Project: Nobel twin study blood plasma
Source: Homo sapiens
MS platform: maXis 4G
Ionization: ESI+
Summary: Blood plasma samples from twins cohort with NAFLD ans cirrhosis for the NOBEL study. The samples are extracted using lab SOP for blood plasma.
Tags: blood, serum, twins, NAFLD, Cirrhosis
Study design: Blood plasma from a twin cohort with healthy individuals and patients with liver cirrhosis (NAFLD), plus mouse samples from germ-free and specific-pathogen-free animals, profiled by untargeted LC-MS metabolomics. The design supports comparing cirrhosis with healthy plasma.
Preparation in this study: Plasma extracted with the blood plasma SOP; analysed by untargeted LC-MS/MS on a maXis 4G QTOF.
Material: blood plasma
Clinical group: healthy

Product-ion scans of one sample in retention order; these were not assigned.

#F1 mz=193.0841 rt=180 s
MZ	rel_int
89.9363	29
98.9874	41
122.0954	26
135.0424	100
151.9431	23
158.1080	31
168.9266	24
169.0089	27
186.9567	22
193.0852	93

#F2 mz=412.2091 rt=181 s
MZ	rel_int
110.0723	42
184.0738	68
202.1112	17
209.0743	16
209.1115	18
241.1059	16
297.9989	20
393.4279	19
404.4289	17
412.2135	100

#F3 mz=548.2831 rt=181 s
MZ	rel_int
153.0961	10
175.1166	25
223.1234	10
298.1735	12
401.2085	10
455.4973	10
498.4875	14
526.5046	13
526.9955	20
548.2854	100

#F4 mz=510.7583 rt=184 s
MZ	rel_int
86.0960	44
120.0777	40
235.1078	100
243.1432	26
245.0809	24
263.1019	69
287.1458	24
376.1910	35
380.2167	24
445.2520	42

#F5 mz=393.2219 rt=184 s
MZ	rel_int
86.0965	26
128.1076	46
181.1725	12
230.1352	12
231.1666	12
235.1056	12
255.0775	11
273.1816	100
334.6640	11
356.9493	11

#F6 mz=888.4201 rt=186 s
MZ	rel_int
173.0520	38
175.0391	23
182.0876	23
575.5130	25
685.4889	27
779.0029	23
877.7976	28
879.8275	32
883.6192	26
888.4154	100

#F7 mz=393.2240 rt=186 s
MZ	rel_int
86.0978	13
128.1083	42
129.1131	11
160.0996	13
227.2121	10
231.1671	26
273.1837	100
309.1921	9
357.2044	10
393.2205	30

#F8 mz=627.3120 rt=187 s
MZ	rel_int
129.1040	53
169.1323	60
197.1225	64
205.1000	64
239.1135	47
398.2245	63
431.1923	54
508.9542	51
528.2389	78
624.0261	100

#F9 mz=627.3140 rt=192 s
MZ	rel_int
132.0791	13
169.1344	20
189.0538	12
197.1283	31
199.1089	24
245.1132	20
431.2007	22
528.2448	43
573.0994	14
627.3188	100

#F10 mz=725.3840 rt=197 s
MZ	rel_int
86.0962	13
130.0636	9
131.0801	11
160.0921	8
173.1291	13
386.1478	8
395.2156	12
515.7566	13
645.3548	16
725.3848	100

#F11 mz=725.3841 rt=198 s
MZ	rel_int
159.0909	16
167.0948	5
234.1386	4
396.2165	6
416.2201	4
480.2976	4
524.2579	7
645.3611	7
651.3302	7
725.3817	100

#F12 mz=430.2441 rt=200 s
MZ	rel_int
86.0985	10
124.1188	16
159.0647	39
176.0923	16
216.1224	64
217.1274	22
273.9915	11
311.9535	9
320.9543	13
430.2477	100

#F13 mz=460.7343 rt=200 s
MZ	rel_int
120.0788	18
143.0800	8
263.1404	100
264.1458	14
350.1734	15
378.1918	12
379.1978	11
424.2327	8
452.2263	7
460.7346	10

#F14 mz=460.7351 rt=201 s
MZ	rel_int
120.0790	8
171.0800	7
263.1398	100
264.1438	20
350.1719	9
369.1885	11
378.1933	11
378.6976	8
424.2262	9
460.7356	16

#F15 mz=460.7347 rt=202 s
MZ	rel_int
120.0815	14
263.1400	100
264.1427	23
350.1685	15
369.1916	14
369.6908	9
378.1933	16
424.2326	9
451.7339	11
460.7332	32

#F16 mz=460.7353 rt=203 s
MZ	rel_int
120.0800	13
171.0748	9
263.1395	100
264.1418	12
329.6694	10
350.1711	8
369.1903	8
377.1802	8
451.7366	8
460.7314	20

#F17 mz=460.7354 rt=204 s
MZ	rel_int
120.0808	7
263.1404	100
264.1418	17
350.1700	8
369.1913	7
378.1952	14
378.6984	9
424.2304	6
451.7291	10
460.7354	18

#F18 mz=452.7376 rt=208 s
MZ	rel_int
120.0762	26
167.1241	9
263.1399	100
264.1411	16
312.6665	11
350.1724	11
361.1880	23
370.1977	22
443.7319	20
452.7417	20

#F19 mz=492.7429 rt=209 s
MZ	rel_int
202.1090	26
281.1209	30
432.7247	100
433.2271	34
433.7374	30
450.7176	31
474.7340	44
475.2330	65
489.7554	28
490.2540	34

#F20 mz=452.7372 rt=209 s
MZ	rel_int
120.0802	9
254.1625	10
263.1398	100
264.1434	18
350.1689	11
361.1880	11
370.1999	19
370.6984	12
443.7311	7
452.7391	18

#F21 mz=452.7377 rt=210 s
MZ	rel_int
120.0800	11
263.1396	100
264.1429	14
321.6722	7
350.1727	12
361.1898	11
370.1992	18
408.2357	6
443.7367	11
452.7404	18

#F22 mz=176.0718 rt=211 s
MZ	rel_int
77.0058	6
129.0573	4
130.0649	100
131.0666	29
133.9247	4
139.0071	6
158.9043	3
169.9462	5

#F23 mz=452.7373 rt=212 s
MZ	rel_int
120.0812	10
254.1626	7
263.1400	100
264.1429	16
321.6698	7
350.1712	9
361.1933	11
370.1992	12
443.7325	7
452.7369	20

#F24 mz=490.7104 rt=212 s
MZ	rel_int
110.0696	8
130.0623	6
142.0676	6
159.0867	6
170.0614	6
434.1684	11
434.6801	8
471.6945	6
481.7062	9
490.7097	100

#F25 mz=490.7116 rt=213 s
MZ	rel_int
110.0717	19
171.1134	19
227.0761	15
234.9925	13
355.1284	12
447.0797	22
452.9619	17
457.2072	15
465.7257	13
490.7141	100

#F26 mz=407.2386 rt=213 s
MZ	rel_int
128.1076	100
130.1130	12
235.0254	12
241.0923	15
245.1837	12
287.1961	95
288.2037	17
297.1247	12
323.1987	22
328.1478	13

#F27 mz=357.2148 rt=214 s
MZ	rel_int
102.0898	7
123.1162	16
145.0477	6
202.1075	16
216.1244	34
231.0179	6
250.1532	100
251.1560	6
311.2504	6
357.2136	54

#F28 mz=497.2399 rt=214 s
MZ	rel_int
143.1187	28
149.0778	14
171.0637	16
202.1105	19
263.1422	100
264.1389	26
339.2220	15
416.2254	20
450.1153	14
497.2469	27

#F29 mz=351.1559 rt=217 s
MZ	rel_int
118.9770	10
162.0861	15
163.0848	38
191.0856	11
205.0949	31
206.1066	13
216.1107	14
317.1076	11
334.1500	11
351.1574	100

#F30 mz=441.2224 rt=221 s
MZ	rel_int
86.0935	22
128.1060	66
129.1106	23
166.0896	25
230.1364	19
279.1677	21
321.1809	100
322.1843	29
357.1824	32
441.2183	26

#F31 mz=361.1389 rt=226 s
MZ	rel_int
195.0994	11
224.0901	13
242.0982	16
284.1150	18
299.1391	100
300.1493	30
301.1217	16
343.1335	30
344.1352	12
361.1364	50

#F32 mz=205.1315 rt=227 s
MZ	rel_int
83.0150	6
84.9598	15
91.0527	5
98.0192	5
166.0141	5
178.1183	15
179.1288	8
181.1291	7
196.1320	8
205.1288	100

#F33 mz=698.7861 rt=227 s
MZ	rel_int
120.0821	100
177.0909	44
178.0926	27
203.0679	19
225.0925	26
244.1303	38
325.1694	22
432.9960	20
611.2358	21
694.0411	21

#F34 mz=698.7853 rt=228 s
MZ	rel_int
120.0802	100
177.0869	82
235.1039	19
280.0910	14
324.1621	25
343.1287	15
412.4904	17
610.7404	21
654.2740	14
695.5912	14

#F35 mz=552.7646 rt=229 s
MZ	rel_int
86.0964	100
115.9600	28
120.0826	19
129.1005	70
133.9688	24
156.0836	28
240.1316	34
392.1982	20
430.6698	26
454.1609	22

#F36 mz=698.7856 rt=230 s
MZ	rel_int
86.0972	21
120.0799	100
177.0879	72
240.1371	31
268.1281	22
610.7419	42
611.2307	21
654.2663	21
654.7588	30
664.4781	25

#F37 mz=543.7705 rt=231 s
MZ	rel_int
86.0961	100
132.0982	34
172.1109	34
182.0946	40
329.2072	25
368.1541	26
403.4961	26
405.1897	26
498.4883	43
509.9906	41

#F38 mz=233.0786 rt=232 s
MZ	rel_int
96.9376	4
109.1000	13
125.9866	10
135.0733	5
139.1128	5
157.9913	4
174.9916	8
187.0243	5
212.0683	9
233.0802	100

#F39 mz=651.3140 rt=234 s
MZ	rel_int
120.0801	25
263.1377	28
316.1581	13
371.1705	24
391.1961	13
418.2416	13
511.4876	13
558.3271	14
649.7201	27
651.3181	100

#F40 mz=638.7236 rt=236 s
MZ	rel_int
120.0791	45
199.0264	22
284.1003	26
313.0740	20
349.9304	19
363.0876	19
539.5815	21
554.0676	19
581.6136	24
638.7245	100

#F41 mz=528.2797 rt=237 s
MZ	rel_int
86.0956	100
87.1008	12
125.1066	18
132.1026	27
234.1285	15
255.2104	15
268.1201	13
296.1494	13
392.1943	13
437.2220	13

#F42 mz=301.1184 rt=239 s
MZ	rel_int
107.0482	21
133.0620	56
145.0689	15
211.0840	21
225.0372	19
239.0828	27
240.0882	20
241.0922	19
255.1113	100
299.1348	30

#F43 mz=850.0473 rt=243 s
MZ	rel_int
129.1029	18
159.1145	22
187.1429	17
271.1155	17
283.1078	21
301.1108	30
344.1740	27
659.0070	17
808.0028	100
808.9915	20

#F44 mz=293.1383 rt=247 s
MZ	rel_int
148.0766	26
212.0962	36
225.1002	27
227.1146	44
235.0944	34
242.1192	20
255.1232	21
285.1397	35
286.1276	23
293.1407	100

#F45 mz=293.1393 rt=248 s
MZ	rel_int
181.0902	28
184.0958	14
199.1266	22
213.1012	21
225.1047	18
267.1102	14
279.1394	19
285.1296	19
287.1406	18
293.1360	100

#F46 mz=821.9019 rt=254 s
MZ	rel_int
169.1346	20
199.1149	14
213.0845	15
226.1206	36
227.1019	17
261.0962	17
358.1421	26
375.1692	36
547.2916	16
821.8992	100

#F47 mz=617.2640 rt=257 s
MZ	rel_int
149.9484	50
227.9236	48
247.9308	62
255.1089	95
299.1377	100
455.9800	52
477.9853	72
540.0120	91
555.2408	67
617.2664	97

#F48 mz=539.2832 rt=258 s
MZ	rel_int
253.1949	33
271.2034	56
329.2130	29
331.2294	99
347.2230	55
363.2551	45
364.2554	22
365.2340	61
507.5047	29
539.2893	100

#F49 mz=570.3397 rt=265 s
MZ	rel_int
104.1086	30
133.0865	11
166.0653	12
177.1173	12
184.0751	100
291.0896	16
398.1263	13
552.3463	13
568.3298	21
570.3478	65

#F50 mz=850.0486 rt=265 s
MZ	rel_int
80.9427	12
223.9294	13
245.9332	18
344.9469	13
500.2078	12
540.1224	12
549.1794	12
701.8268	12
808.0055	100
809.0110	24

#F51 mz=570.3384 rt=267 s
MZ	rel_int
104.1059	75
172.9382	36
184.0712	100
209.0043	33
271.1368	35
287.1288	45
310.8667	33
412.2108	34
430.1762	40
538.1620	33

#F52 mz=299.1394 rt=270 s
MZ	rel_int
85.0279	23
172.1088	14
184.0715	11
195.0247	12
197.1071	13
237.1082	16
241.1534	11
255.1088	11
269.1334	12
299.1373	100

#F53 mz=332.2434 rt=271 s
MZ	rel_int
85.0294	8
104.1072	7
149.0674	8
202.0812	8
247.1197	7
255.1119	10
257.1603	8
299.1370	10
307.2151	7
332.2452	100

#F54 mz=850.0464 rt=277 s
MZ	rel_int
86.0974	21
120.0783	25
171.0883	19
181.0596	18
199.1510	19
201.0920	19
227.1066	20
268.1624	22
503.2917	17
808.0009	100

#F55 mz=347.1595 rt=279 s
MZ	rel_int
85.0306	14
174.0895	22
191.0816	76
215.1183	22
216.1009	60
217.0982	26
226.1063	18
231.1139	15
329.1505	44
347.1580	100

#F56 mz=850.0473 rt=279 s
MZ	rel_int
86.0976	22
282.0891	14
350.1465	14
365.1890	16
447.2245	18
451.9464	15
797.7187	15
808.0026	100
808.9937	41
835.5735	17

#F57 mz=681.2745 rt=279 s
MZ	rel_int
129.0683	19
148.0771	19
164.0938	33
205.0963	32
255.1114	33
299.1070	17
496.1686	23
649.2498	100
650.2484	31
681.2817	37

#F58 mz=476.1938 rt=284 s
MZ	rel_int
191.1087	29
215.0701	26
217.1216	25
273.1846	21
285.1859	57
300.1576	100
301.1567	55
302.1865	21
303.1894	40
476.1875	57

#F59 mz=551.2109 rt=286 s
MZ	rel_int
140.0791	20
244.7993	23
245.0799	23
319.9333	26
375.1815	100
376.1825	59
385.3041	20
409.0987	23
498.4885	32
551.2124	70

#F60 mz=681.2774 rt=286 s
MZ	rel_int
188.1092	21
195.0904	20
217.0801	20
299.1405	68
300.1311	25
429.1705	100
430.1692	40
541.9586	21
549.2235	21
665.4651	22

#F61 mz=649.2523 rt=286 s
MZ	rel_int
104.1073	17
184.0774	16
299.1430	18
301.1146	19
325.1187	100
326.1235	27
452.2653	30
631.2387	60
632.2618	42
649.2524	32

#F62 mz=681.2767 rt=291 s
MZ	rel_int
199.1167	9
225.1028	11
227.1188	8
239.1162	10
271.1437	10
286.1257	10
299.1392	100
300.1452	21
429.1672	74
649.2507	10

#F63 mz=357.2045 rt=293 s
MZ	rel_int
106.0249	16
109.1023	13
120.0838	23
161.1309	18
207.1012	14
312.1329	14
317.2133	12
331.8918	12
340.1164	14
357.2042	100

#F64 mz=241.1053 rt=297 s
MZ	rel_int
109.0623	17
113.9599	14
124.0841	15
133.0168	17
141.0872	14
141.9600	23
185.9838	25
196.1100	17
235.0370	16
241.1082	100

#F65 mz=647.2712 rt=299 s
MZ	rel_int
199.0827	29
242.1074	29
255.1138	38
299.1377	76
313.1215	39
325.1187	41
329.1504	57
331.1312	57
629.2556	44
647.2701	100

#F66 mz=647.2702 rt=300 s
MZ	rel_int
253.0955	36
299.1440	16
300.1407	29
313.1208	39
325.1137	28
329.1475	18
331.1291	19
517.1846	16
629.2745	19
647.2753	100

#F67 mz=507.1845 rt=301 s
MZ	rel_int
113.9626	33
136.9224	26
154.9325	27
172.9451	20
213.1660	26
267.1046	26
344.1388	21
363.1810	22
443.1411	100
466.1578	27

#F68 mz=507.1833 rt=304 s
MZ	rel_int
136.9213	40
263.0149	30
285.1833	35
327.1592	34
443.1483	100
444.1422	46
461.1494	49
466.1525	39
484.1768	27
491.2940	28

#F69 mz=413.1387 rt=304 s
MZ	rel_int
142.9392	100
147.0811	14
157.1031	22
160.9493	14
197.1360	17
198.1335	15
254.2048	17
272.2024	16
285.1398	17
352.1691	17

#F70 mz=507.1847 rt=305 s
MZ	rel_int
115.9668	22
136.9203	21
201.1621	16
310.1020	17
343.1346	21
363.1937	15
443.1429	100
444.1396	28
484.1733	18
505.2071	17

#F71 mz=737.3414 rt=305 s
MZ	rel_int
86.0980	20
129.1024	24
157.0982	37
159.1258	20
213.1633	20
253.1965	32
254.2014	35
271.2043	100
351.1609	21
376.9662	20

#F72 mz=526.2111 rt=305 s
MZ	rel_int
136.9201	18
171.1136	18
172.9393	30
345.1702	35
407.1241	24
425.1262	26
443.1431	100
461.1562	21
466.1422	21
484.1639	16

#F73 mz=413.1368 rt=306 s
MZ	rel_int
124.0896	10
135.1204	16
142.9381	100
157.1029	17
212.1513	13
215.1702	11
254.1970	18
272.2074	19
353.1669	10
413.1429	15

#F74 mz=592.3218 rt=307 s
MZ	rel_int
104.1081	22
142.9376	15
184.0730	100
199.1442	19
303.1335	20
398.2365	16
507.1879	17
574.3071	25
590.2983	23
592.3303	65

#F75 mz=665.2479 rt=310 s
MZ	rel_int
129.1023	22
161.0793	14
172.0765	27
188.0700	38
205.1001	15
232.0810	18
233.0879	21
315.1015	32
315.1340	100
333.1113	63

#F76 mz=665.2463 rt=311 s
MZ	rel_int
86.0961	16
162.0551	15
188.0701	57
233.0894	26
241.0999	11
315.0967	50
315.1342	100
316.1054	12
316.1400	15
333.1097	81

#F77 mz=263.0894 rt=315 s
MZ	rel_int
86.0061	20
105.0023	16
133.0660	25
179.1435	16
201.0625	17
202.0883	33
218.1146	16
245.0820	16
246.1586	20
263.0908	100

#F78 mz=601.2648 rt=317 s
MZ	rel_int
104.1057	41
184.0748	100
185.0785	19
299.1369	38
300.1434	25
302.1637	11
564.3071	42
582.3258	56
583.3180	18
598.3129	12

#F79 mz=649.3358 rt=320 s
MZ	rel_int
156.0995	19
219.1351	100
220.1399	15
280.8416	6
521.1036	6
589.7564	6
605.3364	9
632.2743	6
646.3377	7
649.3264	18

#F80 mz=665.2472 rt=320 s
MZ	rel_int
101.0228	28
233.0938	29
315.1016	50
315.1334	100
333.1097	58
414.2953	34
443.1496	31
511.2009	32
529.2084	69
629.2231	38

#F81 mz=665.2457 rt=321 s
MZ	rel_int
120.0795	25
205.0989	38
215.0824	23
315.1027	72
315.1289	66
316.1419	26
333.1078	100
443.1428	61
528.2014	28
529.2045	51

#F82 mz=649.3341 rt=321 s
MZ	rel_int
84.0786	15
156.1031	18
189.0972	13
219.1333	100
220.1338	18
273.7051	11
299.1354	13
614.2653	11
646.5385	14
649.3293	32

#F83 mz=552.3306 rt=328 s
MZ	rel_int
104.1070	22
124.9989	13
184.0729	100
251.1613	4
258.1113	8
412.2129	13
507.5013	4
534.3256	16
535.3256	8
552.3336	97

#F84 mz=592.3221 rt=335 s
MZ	rel_int
104.1060	23
107.0838	11
184.0741	100
185.0748	13
256.1090	15
274.1407	12
290.0746	11
518.7106	14
590.3186	13
592.3286	96

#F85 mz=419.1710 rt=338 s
MZ	rel_int
86.0967	3
119.0484	100
120.0528	6
127.1458	3
222.0790	3
261.8325	3
265.1082	13
283.1209	11
370.0358	4
401.1558	7

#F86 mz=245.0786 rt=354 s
MZ	rel_int
85.9641	7
128.9885	5
137.0936	5
169.0241	8
172.9533	4
184.0751	6
204.0707	5
207.9796	5
233.1151	8
245.0783	100

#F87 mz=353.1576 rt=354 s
MZ	rel_int
97.9424	11
171.0972	9
203.0275	12
225.0305	11
240.1756	11
261.2601	9
294.2103	11
319.1689	16
341.0719	10
353.1592	100

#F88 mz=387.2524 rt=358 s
MZ	rel_int
85.0292	23
160.1065	18
163.0833	25
211.1434	23
213.1296	25
261.1866	36
351.2333	47
369.2411	34
385.2957	18
387.2564	100

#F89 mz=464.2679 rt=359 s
MZ	rel_int
151.1109	13
165.1608	16
189.1634	16
207.1721	21
285.1879	31
380.2231	24
428.2487	16
446.2622	91
447.2451	12
464.2675	100

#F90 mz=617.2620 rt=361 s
MZ	rel_int
285.1218	14
297.1222	53
299.1378	15
313.1194	34
581.2386	38
582.2386	18
599.2503	100
600.2554	39
601.2539	12
617.2652	64

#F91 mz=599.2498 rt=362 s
MZ	rel_int
184.0756	41
299.1402	73
300.1437	27
313.1193	20
329.1494	29
401.1825	21
447.2437	21
464.1754	30
581.2356	32
599.2495	100

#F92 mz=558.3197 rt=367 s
MZ	rel_int
86.0955	22
104.1076	52
146.9834	13
184.0745	100
375.2495	22
499.2439	50
500.2496	15
540.3126	21
542.3243	33
558.3205	73

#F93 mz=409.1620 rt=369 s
MZ	rel_int
171.0378	3
171.0511	4
201.0535	3
330.1495	3
331.1791	3
340.1791	3
344.0628	3
367.0173	4
407.2487	17
409.1654	100

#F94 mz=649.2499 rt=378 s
MZ	rel_int
255.1103	13
269.0865	12
271.1422	12
297.1100	12
299.1083	11
299.1375	100
300.1423	32
411.1597	12
429.1797	14
649.2501	75

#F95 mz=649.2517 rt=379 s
MZ	rel_int
271.1478	23
283.1051	14
285.1287	18
299.1387	100
333.1125	14
355.0722	13
381.2085	17
385.1429	13
573.2955	13
649.2531	64

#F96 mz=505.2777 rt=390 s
MZ	rel_int
149.0981	18
149.1296	25
153.1624	16
177.0999	23
204.9528	16
329.2459	62
330.2470	33
331.2563	25
495.7221	19
505.2816	100

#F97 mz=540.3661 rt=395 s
MZ	rel_int
104.1072	35
125.0004	8
184.0733	100
185.0775	8
287.1937	6
339.2841	7
430.8005	6
485.2307	6
537.3038	8
540.3693	96

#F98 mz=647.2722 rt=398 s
MZ	rel_int
172.0731	11
188.0703	8
233.0927	8
270.1093	11
283.1021	7
299.1404	100
300.1481	29
441.1666	11
443.1759	7
647.2754	44

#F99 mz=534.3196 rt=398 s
MZ	rel_int
86.0965	6
104.1057	27
184.0743	93
185.0743	6
258.1128	7
287.1221	6
340.1593	5
402.7101	6
411.1415	5
534.3224	100

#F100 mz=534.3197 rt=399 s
MZ	rel_int
104.1063	43
109.1023	17
124.9979	15
135.1192	11
180.1324	11
184.0735	100
185.0770	15
301.1876	11
516.3299	11
534.3157	88
